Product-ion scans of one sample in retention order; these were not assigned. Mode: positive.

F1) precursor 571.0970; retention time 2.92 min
up to 10%: 204.0449, 226.0231, 279.0916, 294.0109, 303.0735, 311.0264, 346.0084
10 to 30%: 293.0161, 302.0770
over 70%: 301.0736

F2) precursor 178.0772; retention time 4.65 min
up to 10%: 128.0625, 176.0629
10 to 30%: 152.0627
over 70%: 178.0773

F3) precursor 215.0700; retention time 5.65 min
up to 10%: 84.9961, 103.0065, 156.0818, 168.0810, 182.0965, 196.1144
10 to 30%: 185.1140, 213.1106
over 70%: 184.1120, 212.1071

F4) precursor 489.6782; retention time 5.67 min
up to 10%: 269.1006, 388.1075
10 to 30%: 305.0820, 319.0973, 343.1210
30 to 70%: 268.0972, 314.0870, 328.1021, 333.1124
over 70%: 342.1177

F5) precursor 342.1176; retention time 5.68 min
up to 10%: 305.0827, 319.0966, 334.0926
10 to 30%: 212.1061, 269.1012, 280.0679, 298.0776, 314.0849, 316.0879
over 70%: 268.0971

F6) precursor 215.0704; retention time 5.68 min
up to 10%: 84.9969, 133.9254, 156.0801, 168.0811, 196.1153, 213.1146
10 to 30%: 185.1175
over 70%: 184.1118, 212.1068

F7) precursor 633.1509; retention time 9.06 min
up to 10%: 184.8895, 223.0667, 224.0661, 225.0415, 287.0099, 355.0659, 356.0681, 373.1031
10 to 30%: 357.0669
over 70%: 633.1498

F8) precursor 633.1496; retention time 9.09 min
up to 10%: 184.8872, 225.0394, 242.8509, 266.9981, 299.0647
10 to 30%: 301.0579, 357.0638
over 70%: 633.1500

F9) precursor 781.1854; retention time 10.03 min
up to 10%: 149.0463, 223.0617, 225.0567, 299.0612, 355.0724, 356.0692, 357.0717, 359.0342, 373.0939
over 70%: 781.1873

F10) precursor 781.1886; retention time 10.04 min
up to 10%: 225.0429, 300.0641, 356.0684, 357.0690, 358.0681, 359.0282, 361.0245, 373.0960
10 to 30%: 355.0727
over 70%: 781.1878

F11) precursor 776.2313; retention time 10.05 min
10 to 30%: 223.0653, 281.0531, 297.0828, 341.0169, 356.0690, 359.0304
30 to 70%: 299.0647, 357.0637, 371.1040
over 70%: 355.0717

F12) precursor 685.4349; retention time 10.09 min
10 to 30%: 123.0402, 137.0528, 209.0790, 235.1298, 369.1502, 683.4311, 683.5668
over 70%: 685.4356

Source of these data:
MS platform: maXis
Method: C18 positive ESI maXis
Material: standard mix
Run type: standard
Project: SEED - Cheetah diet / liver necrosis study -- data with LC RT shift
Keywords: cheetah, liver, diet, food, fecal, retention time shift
